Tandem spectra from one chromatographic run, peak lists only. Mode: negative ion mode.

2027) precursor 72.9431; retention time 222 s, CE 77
mzs <- c(72.9431, 70.9165, 69.7893, 67.5094, 66.0120, 65.0975, 58.6227, 50.1237, 46.5676, 44.9982, 44.0518)
intensities <- c(100, 6, 6, 5, 5, 5, 5, 6, 5, 21, 5)

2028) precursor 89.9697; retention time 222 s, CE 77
mzs <- c(83.9976, 72.9432, 69.0155, 68.0948, 56.0509, 44.0223)
intensities <- c(33, 71, 40, 32, 30, 100)

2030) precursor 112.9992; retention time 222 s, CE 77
mzs <- c(112.9992, 68.9958, 41.9985, 41.0033, 40.0193)
intensities <- c(2, 100, 3, 2, 2)

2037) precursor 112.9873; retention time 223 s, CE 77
mzs <- c(112.9856, 68.9958, 41.9986, 41.0033, 40.0193)
intensities <- c(14, 100, 2, 2, 2)

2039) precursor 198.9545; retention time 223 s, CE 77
mzs <- c(198.9544, 180.9436, 155.1081, 154.9478, 117.0558, 95.0140, 76.9700)
intensities <- c(100, 23, 6, 6, 12, 7, 6)

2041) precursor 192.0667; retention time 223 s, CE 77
mzs <- c(192.0668, 74.0248)
intensities <- c(2, 100)

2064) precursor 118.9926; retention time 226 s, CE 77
mzs <- c(118.9927, 79.9575, 76.9701, 61.9884, 61.0181, 60.9752, 60.0173, 59.9674, 59.0139, 45.9935)
intensities <- c(27, 6, 21, 100, 27, 6, 6, 2, 31, 2)

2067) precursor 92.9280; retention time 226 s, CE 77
mzs <- c(92.9280, 62.6567, 54.2711, 49.7783, 49.3431, 43.1247, 41.5561)
intensities <- c(100, 2, 2, 2, 2, 2, 2)

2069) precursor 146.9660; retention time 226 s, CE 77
mzs <- c(146.9661, 61.9884, 45.9935)
intensities <- c(1, 100, 3)

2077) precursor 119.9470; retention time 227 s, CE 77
mzs <- c(119.9471, 79.9574, 61.9884, 45.9935)
intensities <- c(6, 6, 100, 3)

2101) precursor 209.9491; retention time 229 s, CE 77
mzs <- c(209.9492, 61.9884)
intensities <- c(24, 100)

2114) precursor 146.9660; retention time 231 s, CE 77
mzs <- c(146.9661, 61.9884, 45.9935)
intensities <- c(2, 100, 3)

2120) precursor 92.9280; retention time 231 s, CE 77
mzs <- c(92.9280, 65.0145, 47.8997)
intensities <- c(100, 5, 3)

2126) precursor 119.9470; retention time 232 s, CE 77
mzs <- c(119.9472, 79.9574, 61.9884, 45.9935)
intensities <- c(6, 5, 100, 3)

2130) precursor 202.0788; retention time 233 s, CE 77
mzs <- c(169.5912, 158.8704, 81.6115, 75.7070, 70.5803, 66.4834, 61.9884, 61.4740, 59.0139, 50.8935, 50.8843, 48.1241)
intensities <- c(28, 32, 28, 30, 28, 35, 93, 28, 100, 29, 29, 30)

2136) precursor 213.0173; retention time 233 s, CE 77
mzs <- c(213.0165, 197.9920, 168.9899, 141.0430, 134.8650, 123.9023, 114.9366, 113.0361, 106.9185, 105.0619, 104.9546, 87.0086, 85.0409, 61.9885)
intensities <- c(44, 77, 69, 32, 32, 56, 89, 75, 37, 29, 27, 37, 50, 100)

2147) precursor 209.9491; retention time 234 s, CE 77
mzs <- c(209.9490, 61.9883)
intensities <- c(26, 100)

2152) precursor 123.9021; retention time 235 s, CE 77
mzs <- c(123.9022, 79.9574, 61.9883, 41.9985)
intensities <- c(100, 4, 4, 3)

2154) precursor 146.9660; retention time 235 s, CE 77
mzs <- c(146.9660, 61.9884, 45.9935)
intensities <- c(2, 100, 3)

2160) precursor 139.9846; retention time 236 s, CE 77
mzs <- c(139.9846, 113.9353, 100.8769, 96.9424, 95.9345, 79.9574, 76.0227, 59.0139, 41.9986)
intensities <- c(100, 1, 1, 5, 83, 3, 8, 45, 1)

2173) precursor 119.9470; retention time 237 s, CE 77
mzs <- c(119.9470, 79.9573, 61.9884, 45.9935)
intensities <- c(8, 3, 100, 3)

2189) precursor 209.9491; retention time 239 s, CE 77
mzs <- c(209.9491, 61.9883)
intensities <- c(23, 100)

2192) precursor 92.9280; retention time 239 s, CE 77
mzs <- c(92.9281, 75.8421, 75.6473, 68.7247, 67.1741, 65.0146, 61.5929, 54.3325, 44.4702)
intensities <- c(100, 6, 6, 6, 7, 11, 7, 7, 7)

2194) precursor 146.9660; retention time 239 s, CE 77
mzs <- c(146.9661, 61.9884, 45.9935)
intensities <- c(2, 100, 3)

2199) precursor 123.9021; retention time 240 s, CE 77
mzs <- c(123.9022, 61.9883, 41.9985)
intensities <- c(100, 4, 3)

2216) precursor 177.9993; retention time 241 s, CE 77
mzs <- c(129.9610, 119.9472, 92.9283, 92.8643, 78.9593, 66.0098, 61.9884, 61.9529, 57.0767)
intensities <- c(8, 66, 31, 9, 15, 11, 100, 8, 10)

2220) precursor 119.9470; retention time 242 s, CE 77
mzs <- c(119.9472, 79.9574, 61.9884, 45.9934)
intensities <- c(7, 4, 100, 2)

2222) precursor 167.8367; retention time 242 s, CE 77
mzs <- c(167.8363, 161.8143, 153.0070, 132.8680, 122.9759, 118.0432, 71.0334, 66.0100, 58.8944, 46.9280, 41.9986)
intensities <- c(17, 2, 3, 100, 3, 3, 3, 3, 2, 2, 4)

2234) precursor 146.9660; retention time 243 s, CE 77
mzs <- c(146.9661, 61.9884, 45.9935)
intensities <- c(1, 100, 3)

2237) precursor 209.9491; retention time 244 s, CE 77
mzs <- c(209.9491, 61.9884)
intensities <- c(25, 100)

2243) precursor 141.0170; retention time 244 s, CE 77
mzs <- c(122.9759, 59.0139)
intensities <- c(2, 100)

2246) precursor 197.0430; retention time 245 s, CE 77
mzs <- c(178.9837, 154.9476, 134.8653, 134.0474, 126.8703, 126.0561, 116.0720, 108.8878, 103.9989, 76.9702, 61.9883, 45.9935)
intensities <- c(11, 2, 13, 2, 1, 4, 2, 1, 2, 3, 100, 3)

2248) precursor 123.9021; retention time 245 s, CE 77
mzs <- c(123.9021, 80.9568, 79.9575, 61.9884, 41.9985)
intensities <- c(100, 1, 2, 3, 4)

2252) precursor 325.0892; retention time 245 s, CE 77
mzs <- c(61.9883)
intensities <- c(100)

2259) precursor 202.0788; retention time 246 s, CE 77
mzs <- c(180.9775, 174.9928, 160.9765, 61.9884, 59.0137)
intensities <- c(22, 24, 21, 49, 100)

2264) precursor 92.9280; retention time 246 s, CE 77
mzs <- c(92.9281, 87.8758, 65.0145, 42.9546)
intensities <- c(100, 2, 3, 2)

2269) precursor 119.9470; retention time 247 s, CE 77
mzs <- c(119.9471, 79.9574, 61.9884, 45.9935)
intensities <- c(6, 2, 100, 3)

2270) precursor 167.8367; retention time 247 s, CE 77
mzs <- c(167.8360, 137.0544, 132.8679, 76.0587)
intensities <- c(18, 2, 100, 3)

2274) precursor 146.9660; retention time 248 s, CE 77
mzs <- c(146.9660, 61.9884, 45.9934)
intensities <- c(2, 100, 3)

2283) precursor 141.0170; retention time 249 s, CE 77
mzs <- c(122.9759, 59.0139)
intensities <- c(2, 100)

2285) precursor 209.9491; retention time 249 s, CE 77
mzs <- c(209.9491, 152.9959, 78.9590, 61.9884)
intensities <- c(25, 4, 4, 100)

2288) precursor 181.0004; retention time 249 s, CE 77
mzs <- c(181.0003, 137.9949, 135.0456, 122.9760, 99.0066, 79.9576, 61.9883, 59.0140, 41.9986)
intensities <- c(41, 53, 26, 45, 37, 50, 100, 82, 90)

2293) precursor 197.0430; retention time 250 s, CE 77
mzs <- c(178.9837, 169.2060, 154.9474, 151.0517, 144.9236, 134.8654, 134.0476, 126.0563, 85.0407, 76.9702, 67.9711, 61.9883, 45.9935)
intensities <- c(12, 1, 2, 2, 1, 13, 1, 3, 2, 5, 1, 100, 3)

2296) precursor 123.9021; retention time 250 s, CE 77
mzs <- c(123.9021, 94.0298, 79.9574, 61.9882, 53.8988, 48.0025, 47.0267, 41.9985)
intensities <- c(100, 1, 3, 2, 1, 1, 1, 2)

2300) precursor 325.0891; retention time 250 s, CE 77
mzs <- c(61.9884)
intensities <- c(100)

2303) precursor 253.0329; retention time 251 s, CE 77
mzs <- c(207.1396, 201.9099, 198.9545, 190.0370, 170.9114, 147.0316, 119.9472, 75.9827, 61.9884, 57.9757)
intensities <- c(5, 5, 7, 88, 7, 18, 9, 5, 100, 40)

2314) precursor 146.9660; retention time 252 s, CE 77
mzs <- c(146.9662, 61.9884, 45.9935)
intensities <- c(2, 100, 3)

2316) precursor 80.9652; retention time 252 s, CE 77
mzs <- c(80.9652, 72.0391, 61.0224, 45.9729)
intensities <- c(100, 1, 1, 1)

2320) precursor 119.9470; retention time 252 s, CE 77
mzs <- c(119.9471, 79.9575, 77.9695, 61.9884, 45.9935)
intensities <- c(5, 5, 1, 100, 3)

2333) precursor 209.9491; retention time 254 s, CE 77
mzs <- c(209.9491, 152.9960, 135.9807, 78.9591, 61.9884)
intensities <- c(26, 7, 1, 7, 100)

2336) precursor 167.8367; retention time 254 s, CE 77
mzs <- c(167.8369, 132.8680, 81.9097, 55.9911)
intensities <- c(12, 100, 3, 3)

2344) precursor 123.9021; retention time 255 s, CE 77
mzs <- c(123.9022, 121.9162, 107.0039, 80.9566, 79.9575, 63.9896, 61.9884, 41.9986)
intensities <- c(100, 1, 1, 2, 2, 1, 3, 2)

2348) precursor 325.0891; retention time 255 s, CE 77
mzs <- c(92.9280, 61.9883)
intensities <- c(1, 100)

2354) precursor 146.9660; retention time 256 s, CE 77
mzs <- c(146.9661, 61.9884, 45.9935)
intensities <- c(2, 100, 3)

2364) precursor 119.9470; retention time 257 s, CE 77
mzs <- c(119.9470, 79.9576, 61.9884, 45.9936)
intensities <- c(7, 2, 100, 3)

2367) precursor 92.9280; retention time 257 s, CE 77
mzs <- c(92.9281, 83.9769, 68.8599, 67.3559, 66.1798, 57.2543)
intensities <- c(100, 9, 8, 8, 8, 9)

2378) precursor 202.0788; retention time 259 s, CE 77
mzs <- c(186.9455, 174.9929, 158.8701, 142.1534, 134.0266, 114.9364, 61.9885, 59.0139)
intensities <- c(14, 14, 18, 16, 12, 15, 48, 100)

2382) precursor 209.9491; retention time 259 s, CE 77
mzs <- c(209.9491, 152.9959, 78.9590, 61.9884)
intensities <- c(30, 4, 4, 100)

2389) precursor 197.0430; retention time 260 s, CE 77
mzs <- c(178.9836, 154.9476, 134.8656, 126.0563, 122.8405, 121.0294, 102.0755, 99.0394, 85.0408, 83.0669, 76.9702, 74.0330, 61.9883, 45.9935)
intensities <- c(13, 4, 21, 3, 2, 2, 2, 2, 3, 2, 6, 2, 100, 2)

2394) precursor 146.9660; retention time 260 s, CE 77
mzs <- c(146.9662, 61.9884, 45.9935)
intensities <- c(2, 100, 3)

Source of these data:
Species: Mus musculus
MS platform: Thermo orbitrap exploris 240
Material: differentiated brown adipocytes
Treatment: unlabeled BCAA
Genotype: control (empty vector)
This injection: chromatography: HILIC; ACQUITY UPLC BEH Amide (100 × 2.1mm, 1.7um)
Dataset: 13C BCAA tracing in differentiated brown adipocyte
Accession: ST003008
